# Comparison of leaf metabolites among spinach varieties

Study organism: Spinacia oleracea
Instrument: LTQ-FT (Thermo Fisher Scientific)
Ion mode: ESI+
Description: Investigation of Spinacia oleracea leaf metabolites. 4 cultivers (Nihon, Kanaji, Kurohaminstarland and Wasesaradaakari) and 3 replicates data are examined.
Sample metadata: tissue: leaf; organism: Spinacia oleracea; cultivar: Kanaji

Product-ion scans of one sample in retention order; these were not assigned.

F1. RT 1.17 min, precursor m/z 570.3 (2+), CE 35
{408.4, 3}
{440.1, 2}
{449.1, 2}
{483.1, 6}
{491.9, 5}
{506.0, 7}
{539.6, 6}
{541.5, 100}
{561.6, 12}

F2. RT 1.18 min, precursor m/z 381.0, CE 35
{312.1, 42}
{313.0, 100}

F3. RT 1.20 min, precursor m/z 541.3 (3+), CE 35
{491.3, 12}
{497.8, 4}
{509.6, 7}
{525.6, 5}
{582.8, 3}
{680.0, 5}
{736.5, 100}

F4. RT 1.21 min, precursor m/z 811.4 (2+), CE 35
{666.2, 19}
{680.2, 45}
{680.9, 19}
{723.3, 15}
{727.9, 8}
{736.8, 100}
{737.4, 27}
{788.5, 23}
{794.0, 8}
{1066.5, 8}
{1164.6, 10}
{1165.5, 17}
{1166.4, 6}
{1222.5, 9}

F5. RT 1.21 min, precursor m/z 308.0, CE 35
{175.0, 9}
{180.2, 3}
{202.0, 28}
{208.1, 9}
{209.2, 11}
{223.1, 3}
{238.0, 3}
{244.1, 88}
{245.2, 12}
{265.9, 53}
{280.0, 100}

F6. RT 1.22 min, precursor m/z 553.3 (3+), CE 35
{451.7, 23}
{457.0, 42}
{468.2, 26}
{490.1, 36}
{529.7, 31}
{533.5, 62}
{610.6, 26}
{676.7, 35}
{677.5, 25}
{681.9, 28}
{690.5, 100}
{691.2, 34}
{701.8, 41}
{733.3, 40}

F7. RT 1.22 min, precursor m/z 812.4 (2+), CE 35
{666.6, 8}
{667.4, 10}
{680.4, 23}
{681.2, 35}
{682.0, 7}
{723.7, 13}
{736.8, 24}
{737.8, 100}
{789.3, 19}
{794.3, 6}
{794.9, 7}
{1165.5, 9}
{1166.5, 10}
{1167.6, 10}

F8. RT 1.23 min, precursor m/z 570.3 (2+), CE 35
{408.5, 2}
{440.4, 2}
{483.0, 5}
{491.8, 3}
{492.5, 3}
{505.9, 8}
{539.6, 6}
{541.5, 100}
{542.4, 11}
{561.5, 11}
{562.4, 2}

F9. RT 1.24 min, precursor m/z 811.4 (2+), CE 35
{666.4, 19}
{680.2, 45}
{680.9, 11}
{722.7, 9}
{736.4, 15}
{737.0, 100}
{737.9, 7}
{788.5, 21}
{793.9, 9}
{1066.5, 7}
{1164.5, 8}
{1165.5, 18}
{1166.5, 6}
{1222.6, 8}

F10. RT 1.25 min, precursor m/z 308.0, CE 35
{175.0, 8}
{180.2, 3}
{202.0, 29}
{208.1, 7}
{209.2, 9}
{216.1, 3}
{244.1, 84}
{245.2, 12}
{266.0, 50}
{280.0, 100}

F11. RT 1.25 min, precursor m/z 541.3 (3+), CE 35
{482.2, 2}
{491.3, 10}
{497.7, 5}
{509.7, 8}
{525.7, 6}
{626.2, 2}
{679.7, 2}
{680.4, 5}
{736.5, 100}
{737.4, 5}

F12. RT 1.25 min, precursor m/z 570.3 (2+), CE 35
{408.4, 4}
{440.4, 3}
{448.9, 4}
{483.0, 8}
{492.0, 9}
{506.0, 10}
{506.9, 2}
{539.5, 9}
{541.3, 100}
{542.0, 77}
{548.5, 2}
{561.5, 15}

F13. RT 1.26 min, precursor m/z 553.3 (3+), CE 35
{425.9, 19}
{457.0, 23}
{481.3, 17}
{533.5, 15}
{541.8, 57}
{575.4, 41}
{621.8, 13}
{622.6, 23}
{631.9, 39}
{676.5, 44}
{682.0, 14}
{690.5, 100}
{701.3, 24}
{733.1, 31}

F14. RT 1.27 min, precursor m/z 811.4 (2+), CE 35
{665.8, 8}
{666.5, 9}
{680.1, 51}
{680.9, 8}
{722.7, 14}
{736.6, 100}
{737.4, 16}
{787.8, 9}
{788.5, 13}
{793.1, 7}
{1065.4, 7}
{1164.5, 16}
{1165.5, 12}
{1221.5, 6}

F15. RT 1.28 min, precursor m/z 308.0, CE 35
{175.1, 11}
{180.1, 4}
{202.0, 27}
{208.1, 9}
{209.1, 12}
{216.2, 2}
{223.0, 3}
{238.1, 3}
{244.2, 89}
{245.2, 11}
{265.9, 48}
{280.1, 100}

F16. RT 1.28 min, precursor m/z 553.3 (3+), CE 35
{451.4, 17}
{457.0, 20}
{481.3, 18}
{498.3, 21}
{541.9, 52}
{575.2, 24}
{621.9, 21}
{630.3, 16}
{632.0, 62}
{676.2, 24}
{681.6, 18}
{690.5, 100}
{747.0, 17}
{821.0, 15}

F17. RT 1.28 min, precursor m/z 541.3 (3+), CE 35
{491.3, 15}
{497.7, 4}
{509.6, 9}
{525.6, 5}
{626.3, 2}
{680.0, 5}
{736.5, 100}
{737.5, 2}

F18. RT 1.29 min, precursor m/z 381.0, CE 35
{312.0, 31}
{313.0, 100}

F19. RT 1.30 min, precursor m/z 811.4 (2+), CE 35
{666.2, 19}
{680.2, 54}
{680.9, 12}
{722.8, 14}
{728.4, 6}
{736.8, 100}
{737.5, 28}
{788.5, 27}
{793.6, 13}
{1066.5, 10}
{1164.4, 11}
{1165.5, 19}
{1166.5, 8}
{1222.5, 6}

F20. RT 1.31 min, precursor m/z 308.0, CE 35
{175.1, 8}
{180.1, 2}
{202.1, 28}
{208.1, 9}
{209.1, 8}
{216.1, 2}
{223.1, 3}
{238.0, 2}
{244.1, 92}
{245.1, 14}
{265.9, 50}
{280.0, 100}

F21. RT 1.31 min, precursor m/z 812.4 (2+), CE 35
{666.7, 11}
{667.4, 10}
{680.2, 24}
{681.2, 76}
{723.7, 18}
{729.4, 6}
{737.0, 69}
{737.9, 100}
{789.4, 37}
{794.5, 16}
{1165.5, 12}
{1166.6, 13}
{1167.6, 15}
{1224.5, 7}

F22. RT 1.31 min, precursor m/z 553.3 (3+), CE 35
{426.0, 16}
{481.3, 16}
{529.4, 24}
{538.5, 23}
{541.9, 49}
{575.6, 29}
{621.7, 20}
{632.0, 56}
{676.4, 37}
{681.6, 19}
{690.5, 100}
{701.5, 26}
{733.1, 28}
{746.9, 17}

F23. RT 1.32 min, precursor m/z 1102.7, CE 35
{339.2, 10}
{485.3, 29}
{486.4, 32}
{487.4, 12}
{647.2, 15}
{648.2, 41}
{665.3, 97}
{666.3, 100}
{891.5, 9}
{893.5, 12}
{971.3, 12}
{989.5, 8}
{1044.4, 32}
{1084.7, 64}

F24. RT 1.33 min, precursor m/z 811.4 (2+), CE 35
{666.3, 16}
{680.2, 44}
{681.0, 12}
{722.9, 18}
{728.1, 10}
{736.3, 19}
{736.9, 100}
{788.6, 19}
{793.6, 12}
{1066.4, 7}
{1164.5, 7}
{1165.4, 17}
{1166.6, 8}
{1222.5, 8}

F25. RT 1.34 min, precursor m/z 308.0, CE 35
{175.0, 7}
{180.0, 3}
{202.0, 29}
{208.1, 6}
{209.1, 11}
{216.2, 2}
{223.1, 2}
{238.1, 3}
{244.1, 86}
{245.1, 12}
{265.9, 48}
{280.0, 100}

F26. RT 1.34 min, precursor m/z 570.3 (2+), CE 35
{408.4, 3}
{449.5, 2}
{483.1, 4}
{491.7, 3}
{506.0, 6}
{539.7, 7}
{541.5, 100}
{561.6, 14}

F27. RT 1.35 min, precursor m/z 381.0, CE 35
{312.1, 37}
{313.0, 100}

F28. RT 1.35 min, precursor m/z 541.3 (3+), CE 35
{491.3, 14}
{497.9, 6}
{509.6, 9}
{525.0, 2}
{525.7, 6}
{583.0, 2}
{626.3, 2}
{679.9, 6}
{736.5, 100}
{737.5, 4}

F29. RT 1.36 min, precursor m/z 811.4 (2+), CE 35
{666.6, 14}
{680.2, 46}
{680.9, 16}
{722.9, 16}
{728.3, 5}
{736.8, 100}
{737.4, 27}
{788.5, 21}
{794.0, 9}
{1066.5, 6}
{1164.5, 9}
{1165.5, 16}
{1166.5, 5}
{1222.6, 9}

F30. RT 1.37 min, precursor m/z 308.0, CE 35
{175.2, 8}
{180.2, 4}
{202.1, 26}
{208.1, 6}
{209.0, 8}
{238.0, 3}
{244.1, 85}
{245.1, 10}
{266.0, 51}
{280.0, 100}

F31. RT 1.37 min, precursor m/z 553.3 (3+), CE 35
{426.0, 27}
{533.7, 33}
{538.4, 15}
{541.9, 49}
{575.4, 32}
{621.8, 18}
{632.0, 30}
{676.5, 24}
{681.6, 20}
{690.4, 100}
{691.5, 28}
{701.6, 31}
{733.1, 19}
{746.9, 18}

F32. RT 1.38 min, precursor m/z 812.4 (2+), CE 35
{666.5, 14}
{667.4, 12}
{680.5, 55}
{681.4, 47}
{723.7, 15}
{737.1, 75}
{738.0, 100}
{789.4, 37}
{794.2, 9}
{795.0, 12}
{1165.8, 9}
{1166.6, 11}
{1167.5, 13}
{1223.6, 8}

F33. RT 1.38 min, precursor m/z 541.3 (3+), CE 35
{491.3, 13}
{497.8, 5}
{509.6, 9}
{525.3, 4}
{525.9, 3}
{582.9, 2}
{680.0, 5}
{736.5, 100}

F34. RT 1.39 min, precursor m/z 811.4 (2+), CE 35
{666.2, 14}
{680.2, 57}
{680.9, 13}
{723.0, 15}
{736.7, 100}
{737.5, 27}
{788.4, 21}
{793.3, 5}
{794.0, 8}
{1066.4, 7}
{1164.6, 9}
{1165.5, 17}
{1166.5, 5}
{1222.5, 8}

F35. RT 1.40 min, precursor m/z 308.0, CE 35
{175.0, 9}
{180.2, 3}
{202.1, 25}
{208.1, 6}
{209.2, 10}
{216.1, 3}
{237.9, 3}
{244.0, 90}
{245.1, 10}
{266.0, 50}
{280.0, 100}

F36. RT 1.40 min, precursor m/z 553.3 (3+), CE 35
{425.8, 21}
{451.5, 28}
{457.1, 18}
{532.2, 22}
{533.7, 21}
{541.9, 37}
{575.4, 46}
{622.0, 29}
{631.7, 36}
{632.4, 21}
{676.5, 48}
{690.4, 100}
{701.5, 33}
{732.9, 19}

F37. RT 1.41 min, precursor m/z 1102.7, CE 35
{339.2, 16}
{485.4, 16}
{486.3, 19}
{487.5, 8}
{608.3, 8}
{647.5, 30}
{648.4, 27}
{665.3, 78}
{666.3, 100}
{892.5, 9}
{971.4, 9}
{1044.2, 24}
{1044.8, 14}
{1084.5, 49}

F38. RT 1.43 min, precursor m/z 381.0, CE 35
{312.0, 36}
{313.0, 100}

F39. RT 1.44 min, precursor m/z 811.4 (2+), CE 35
{665.8, 5}
{666.5, 11}
{680.2, 45}
{681.0, 10}
{722.7, 12}
{728.0, 6}
{736.9, 100}
{788.2, 14}
{789.0, 7}
{793.7, 8}
{1066.5, 5}
{1164.7, 10}
{1165.5, 15}
{1222.5, 6}

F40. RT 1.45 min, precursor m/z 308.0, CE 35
{175.2, 7}
{180.2, 4}
{202.0, 28}
{208.1, 8}
{209.1, 10}
{216.2, 2}
{238.1, 4}
{244.1, 90}
{245.2, 13}
{266.0, 46}
{280.0, 100}

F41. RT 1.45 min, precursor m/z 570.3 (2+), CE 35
{449.1, 3}
{483.0, 5}
{491.9, 5}
{505.8, 4}
{506.4, 3}
{539.4, 4}
{540.0, 3}
{541.5, 100}
{548.4, 2}
{561.5, 13}

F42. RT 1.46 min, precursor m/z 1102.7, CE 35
{485.2, 12}
{486.3, 15}
{487.2, 10}
{599.5, 8}
{608.2, 8}
{647.3, 16}
{648.2, 32}
{665.2, 92}
{666.3, 100}
{892.4, 15}
{893.2, 9}
{989.4, 8}
{1044.2, 18}
{1084.6, 49}

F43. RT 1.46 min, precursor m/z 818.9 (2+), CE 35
{679.9, 56}
{688.0, 11}
{722.6, 14}
{736.6, 64}
{744.2, 12}
{777.8, 36}
{778.6, 21}
{786.6, 100}
{801.1, 21}
{994.4, 12}
{1065.4, 16}
{1164.5, 38}
{1165.5, 22}
{1221.5, 17}

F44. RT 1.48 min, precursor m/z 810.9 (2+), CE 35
{666.1, 27}
{679.8, 58}
{680.5, 50}
{722.6, 24}
{736.3, 100}
{736.9, 64}
{737.5, 12}
{788.0, 31}
{793.2, 7}
{1065.5, 13}
{1164.5, 26}
{1165.5, 17}
{1221.5, 14}
{1222.5, 8}

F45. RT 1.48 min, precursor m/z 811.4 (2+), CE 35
{666.4, 16}
{680.2, 59}
{680.9, 17}
{722.8, 16}
{728.1, 8}
{736.8, 100}
{737.4, 31}
{788.3, 16}
{788.9, 7}
{793.6, 14}
{1066.4, 9}
{1164.5, 10}
{1165.5, 21}
{1222.6, 9}

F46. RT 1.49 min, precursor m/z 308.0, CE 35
{175.1, 7}
{180.1, 3}
{202.0, 28}
{208.1, 8}
{209.0, 7}
{216.1, 2}
{223.1, 2}
{238.0, 3}
{244.1, 84}
{245.1, 12}
{266.0, 45}
{280.0, 100}

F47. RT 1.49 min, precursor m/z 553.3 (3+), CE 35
{425.8, 22}
{498.2, 23}
{541.7, 48}
{542.4, 23}
{575.5, 43}
{621.9, 52}
{632.0, 77}
{676.3, 37}
{677.1, 27}
{690.3, 100}
{691.2, 59}
{701.9, 23}
{733.2, 32}
{747.1, 34}

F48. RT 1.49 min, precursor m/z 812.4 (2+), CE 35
{666.6, 12}
{667.5, 12}
{680.6, 41}
{681.4, 44}
{722.9, 6}
{724.0, 11}
{737.0, 50}
{737.9, 100}
{789.4, 32}
{794.3, 10}
{795.0, 7}
{1165.6, 8}
{1166.6, 14}
{1167.5, 16}

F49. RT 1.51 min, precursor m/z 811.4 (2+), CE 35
{665.8, 7}
{666.5, 9}
{680.1, 51}
{681.0, 8}
{722.6, 13}
{736.6, 100}
{737.4, 14}
{787.8, 8}
{788.5, 13}
{793.2, 6}
{1065.5, 7}
{1164.5, 14}
{1165.5, 11}
{1221.5, 6}

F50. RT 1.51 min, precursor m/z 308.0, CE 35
{175.0, 8}
{180.2, 4}
{202.1, 29}
{208.2, 7}
{209.2, 9}
{216.1, 3}
{238.1, 2}
{244.1, 85}
{245.1, 14}
{266.0, 40}
{280.0, 100}

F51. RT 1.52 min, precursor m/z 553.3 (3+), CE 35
{426.0, 26}
{457.1, 37}
{529.5, 26}
{533.8, 44}
{538.6, 28}
{542.2, 56}
{575.4, 52}
{621.9, 35}
{631.9, 81}
{676.5, 50}
{690.3, 100}
{691.0, 85}
{702.0, 28}
{733.2, 39}

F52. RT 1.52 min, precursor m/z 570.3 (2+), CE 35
{408.5, 3}
{440.2, 2}
{449.0, 3}
{482.9, 6}
{491.9, 5}
{505.9, 8}
{539.6, 8}
{541.5, 100}
{548.2, 3}
{561.6, 14}

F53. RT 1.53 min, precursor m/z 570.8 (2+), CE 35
{408.3, 3}
{449.5, 2}
{483.0, 5}
{491.9, 5}
{505.9, 7}
{539.5, 6}
{541.5, 100}
{542.3, 8}
{561.5, 13}

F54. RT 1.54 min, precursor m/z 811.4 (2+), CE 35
{666.1, 26}
{680.2, 97}
{722.6, 20}
{728.1, 8}
{736.3, 90}
{737.0, 100}
{788.1, 31}
{793.5, 16}
{1065.4, 11}
{1066.5, 7}
{1164.5, 26}
{1165.5, 19}
{1221.6, 10}
{1222.5, 8}

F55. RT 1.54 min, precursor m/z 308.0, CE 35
{175.0, 8}
{180.2, 3}
{202.1, 28}
{208.1, 8}
{209.1, 9}
{216.2, 2}
{223.0, 2}
{238.1, 4}
{244.1, 85}
{245.2, 12}
{265.9, 48}
{280.0, 100}

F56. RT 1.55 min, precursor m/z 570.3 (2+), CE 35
{440.3, 3}
{483.0, 6}
{492.1, 5}
{506.1, 10}
{539.6, 8}
{541.5, 100}
{548.4, 3}
{561.4, 9}
{562.0, 3}

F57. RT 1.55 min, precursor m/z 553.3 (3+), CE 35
{425.9, 30}
{460.9, 16}
{468.1, 18}
{541.8, 34}
{575.3, 20}
{576.0, 18}
{622.6, 22}
{631.7, 34}
{632.4, 34}
{676.2, 26}
{677.0, 18}
{681.7, 17}
{690.5, 100}
{701.5, 27}

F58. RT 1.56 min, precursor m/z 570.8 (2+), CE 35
{408.3, 2}
{440.3, 5}
{449.3, 6}
{483.1, 9}
{492.0, 10}
{506.0, 11}
{515.0, 2}
{539.5, 11}
{541.3, 100}
{541.9, 73}
{548.6, 3}
{561.6, 21}

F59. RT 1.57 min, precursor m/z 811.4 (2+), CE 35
{666.3, 15}
{680.2, 56}
{681.0, 13}
{722.9, 17}
{736.4, 19}
{737.0, 100}
{788.5, 21}
{793.3, 6}
{794.0, 8}
{1066.5, 6}
{1164.5, 8}
{1165.5, 18}
{1166.5, 6}
{1222.5, 9}

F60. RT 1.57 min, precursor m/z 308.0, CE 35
{175.0, 10}
{180.2, 4}
{202.0, 29}
{208.1, 7}
{209.2, 8}
{238.0, 3}
{244.1, 86}
{245.0, 13}
{266.0, 50}
{280.0, 100}

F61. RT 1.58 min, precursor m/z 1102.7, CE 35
{339.2, 5}
{485.3, 13}
{486.3, 15}
{487.3, 6}
{514.3, 5}
{608.2, 12}
{647.4, 21}
{648.2, 17}
{665.2, 47}
{666.3, 100}
{893.2, 11}
{971.4, 5}
{1044.4, 19}
{1084.5, 29}

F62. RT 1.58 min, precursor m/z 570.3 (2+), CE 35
{408.5, 4}
{449.2, 2}
{483.0, 5}
{491.9, 5}
{505.9, 8}
{539.6, 9}
{541.5, 100}
{548.2, 3}
{561.5, 14}

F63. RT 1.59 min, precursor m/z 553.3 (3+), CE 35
{425.9, 25}
{457.4, 31}
{481.1, 20}
{526.3, 24}
{532.3, 56}
{632.0, 67}
{663.9, 21}
{676.5, 45}
{681.9, 28}
{690.5, 100}
{691.3, 25}
{701.8, 22}
{733.0, 22}
{821.3, 20}

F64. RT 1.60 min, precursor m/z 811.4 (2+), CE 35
{666.2, 13}
{680.2, 47}
{680.9, 11}
{722.8, 13}
{736.3, 13}
{737.0, 100}
{788.2, 14}
{788.9, 9}
{794.0, 10}
{1066.5, 7}
{1164.6, 8}
{1165.5, 15}
{1166.5, 6}
{1222.5, 7}

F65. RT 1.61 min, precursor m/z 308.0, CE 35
{175.0, 8}
{180.2, 3}
{202.0, 29}
{208.1, 8}
{209.2, 8}
{238.1, 3}
{244.1, 91}
{245.1, 12}
{266.0, 46}
{280.0, 100}

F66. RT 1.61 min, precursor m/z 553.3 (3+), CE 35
{426.0, 33}
{451.5, 24}
{468.2, 27}
{489.5, 30}
{529.0, 28}
{534.1, 22}
{538.6, 29}
{542.1, 61}
{575.4, 41}
{632.1, 92}
{690.6, 100}
{691.5, 28}
{701.4, 21}
{757.0, 23}

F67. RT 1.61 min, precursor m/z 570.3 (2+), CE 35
{408.4, 2}
{440.3, 2}
{449.1, 2}
{482.8, 4}
{483.5, 3}
{492.0, 5}
{505.9, 7}
{539.6, 8}
{541.5, 100}
{542.3, 12}
{561.5, 15}

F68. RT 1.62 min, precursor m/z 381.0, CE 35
{312.0, 32}
{313.0, 100}

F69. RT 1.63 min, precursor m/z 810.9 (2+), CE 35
{665.8, 10}
{666.5, 5}
{680.0, 53}
{680.9, 5}
{722.5, 13}
{727.6, 5}
{736.6, 100}
{737.4, 11}
{788.1, 20}
{793.1, 7}
{1065.5, 7}
{1164.5, 15}
{1165.5, 9}
{1221.6, 7}

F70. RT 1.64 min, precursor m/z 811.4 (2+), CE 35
{666.2, 14}
{680.2, 53}
{680.9, 13}
{723.0, 16}
{728.0, 9}
{736.8, 100}
{737.6, 34}
{788.5, 18}
{793.7, 9}
{1066.5, 7}
{1164.7, 9}
{1165.6, 14}
{1166.5, 9}
{1222.5, 7}

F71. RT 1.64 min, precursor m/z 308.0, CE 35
{175.1, 8}
{180.1, 5}
{202.0, 26}
{208.1, 8}
{209.2, 7}
{223.1, 2}
{238.1, 4}
{244.0, 85}
{245.2, 13}
{266.0, 47}
{280.0, 100}

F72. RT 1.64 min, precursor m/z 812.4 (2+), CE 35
{666.2, 7}
{667.1, 14}
{680.6, 44}
{681.4, 47}
{723.8, 17}
{729.1, 6}
{737.0, 63}
{737.9, 100}
{789.3, 25}
{794.6, 17}
{1165.6, 11}
{1166.5, 11}
{1167.5, 13}
{1224.6, 6}

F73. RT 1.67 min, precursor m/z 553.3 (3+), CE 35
{425.8, 17}
{451.5, 19}
{457.1, 20}
{533.6, 20}
{538.4, 20}
{541.8, 39}
{575.3, 29}
{621.8, 19}
{631.7, 26}
{632.5, 32}
{676.3, 20}
{690.5, 100}
{701.6, 26}
{733.0, 27}

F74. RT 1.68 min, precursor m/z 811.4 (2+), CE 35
{666.4, 13}
{680.3, 44}
{681.0, 15}
{722.9, 14}
{728.1, 5}
{737.0, 100}
{788.5, 24}
{793.7, 7}
{1065.5, 4}
{1066.5, 6}
{1164.5, 5}
{1165.6, 15}
{1166.6, 4}
{1222.6, 8}

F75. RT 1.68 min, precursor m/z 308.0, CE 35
{175.1, 9}
{180.1, 4}
{202.1, 25}
{208.2, 7}
{209.2, 8}
{223.1, 3}
{238.1, 3}
{244.1, 88}
{245.1, 13}
{266.0, 44}
{280.0, 100}

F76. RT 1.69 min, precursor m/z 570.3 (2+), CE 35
{408.3, 4}
{448.9, 2}
{482.8, 4}
{483.4, 3}
{491.8, 4}
{506.1, 5}
{539.6, 7}
{541.5, 100}
{548.3, 2}
{561.3, 9}
{561.9, 6}

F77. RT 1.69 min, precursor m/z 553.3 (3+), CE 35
{490.1, 22}
{533.8, 20}
{541.5, 29}
{575.5, 32}
{622.2, 42}
{630.3, 22}
{631.8, 20}
{655.8, 17}
{690.3, 100}
{691.0, 73}
{699.2, 20}
{701.5, 23}
{721.2, 28}
{733.1, 43}

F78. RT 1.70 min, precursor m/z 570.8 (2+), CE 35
{408.3, 3}
{440.5, 2}
{449.0, 3}
{483.0, 5}
{491.8, 4}
{492.4, 2}
{506.0, 7}
{539.6, 6}
{541.5, 100}
{542.4, 9}
{561.5, 12}

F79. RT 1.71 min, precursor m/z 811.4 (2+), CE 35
{666.2, 10}
{666.9, 4}
{680.2, 33}
{680.9, 18}
{722.8, 15}
{736.9, 100}
{788.5, 11}
{793.6, 9}
{1066.6, 5}
{1164.6, 7}
{1165.5, 11}
{1166.5, 5}
{1222.0, 4}
{1222.6, 7}

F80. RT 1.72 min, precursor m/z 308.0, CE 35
{175.0, 9}
{180.2, 5}
{202.0, 28}
{208.2, 5}
{209.2, 8}
{216.0, 3}
{238.1, 5}
{244.0, 84}
{245.0, 11}
{266.0, 45}
{280.1, 100}

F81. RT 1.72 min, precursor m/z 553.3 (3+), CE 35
{451.3, 23}
{474.0, 16}
{504.5, 15}
{519.6, 15}
{538.7, 23}
{541.9, 30}
{575.4, 21}
{621.7, 15}
{622.4, 13}
{631.9, 40}
{676.5, 22}
{690.5, 100}
{701.4, 17}
{733.2, 21}

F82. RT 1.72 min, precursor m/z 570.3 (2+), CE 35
{408.2, 3}
{482.7, 3}
{491.8, 3}
{506.1, 8}
{539.6, 6}
{541.5, 100}
{561.6, 13}

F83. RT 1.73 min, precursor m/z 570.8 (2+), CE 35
{449.2, 3}
{482.7, 3}
{483.5, 2}
{491.8, 4}
{505.8, 5}
{506.5, 3}
{539.6, 7}
{541.5, 100}
{542.4, 12}
{561.5, 13}

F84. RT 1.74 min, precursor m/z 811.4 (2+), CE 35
{666.1, 13}
{680.1, 53}
{681.0, 9}
{722.4, 8}
{723.0, 9}
{736.6, 100}
{737.4, 14}
{787.8, 11}
{788.5, 12}
{793.3, 6}
{1065.5, 7}
{1164.5, 15}
{1165.5, 10}
{1221.6, 7}

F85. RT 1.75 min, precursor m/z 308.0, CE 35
{175.0, 9}
{180.1, 3}
{202.1, 27}
{208.1, 8}
{209.1, 8}
{216.2, 2}
{223.1, 3}
{240.1, 2}
{244.1, 85}
{245.1, 11}
{266.1, 48}
{280.0, 100}

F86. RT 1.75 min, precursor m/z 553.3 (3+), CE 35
{425.9, 17}
{457.0, 14}
{481.3, 25}
{527.7, 15}
{541.9, 30}
{575.5, 34}
{621.9, 25}
{632.0, 57}
{676.4, 32}
{681.8, 20}
{690.5, 100}
{701.5, 26}
{733.0, 27}
{747.0, 20}

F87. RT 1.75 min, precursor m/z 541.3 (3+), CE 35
{483.6, 4}
{491.1, 7}
{491.8, 6}
{497.6, 2}
{498.5, 2}
{509.6, 10}
{525.8, 4}
{626.3, 4}
{680.0, 10}
{736.5, 100}
{737.4, 10}
{808.3, 2}

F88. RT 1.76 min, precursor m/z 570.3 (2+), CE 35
{408.3, 4}
{483.0, 4}
{491.8, 3}
{505.8, 5}
{539.6, 7}
{541.5, 100}
{561.5, 13}

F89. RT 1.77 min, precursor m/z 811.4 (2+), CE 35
{666.2, 14}
{680.2, 45}
{680.8, 11}
{722.8, 18}
{728.2, 7}
{736.3, 11}
{737.0, 100}
{788.3, 20}
{789.0, 6}
{793.5, 8}
{994.4, 6}
{1066.5, 5}
{1164.4, 6}
{1165.5, 20}

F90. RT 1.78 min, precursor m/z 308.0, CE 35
{175.1, 8}
{180.2, 3}
{202.0, 29}
{208.1, 7}
{209.1, 10}
{216.1, 2}
{244.1, 79}
{245.1, 12}
{266.0, 44}
{280.0, 100}

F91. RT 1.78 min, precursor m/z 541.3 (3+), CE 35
{491.3, 12}
{497.7, 4}
{509.8, 10}
{525.7, 4}
{582.7, 2}
{626.3, 2}
{679.8, 4}
{736.5, 100}
{737.4, 2}
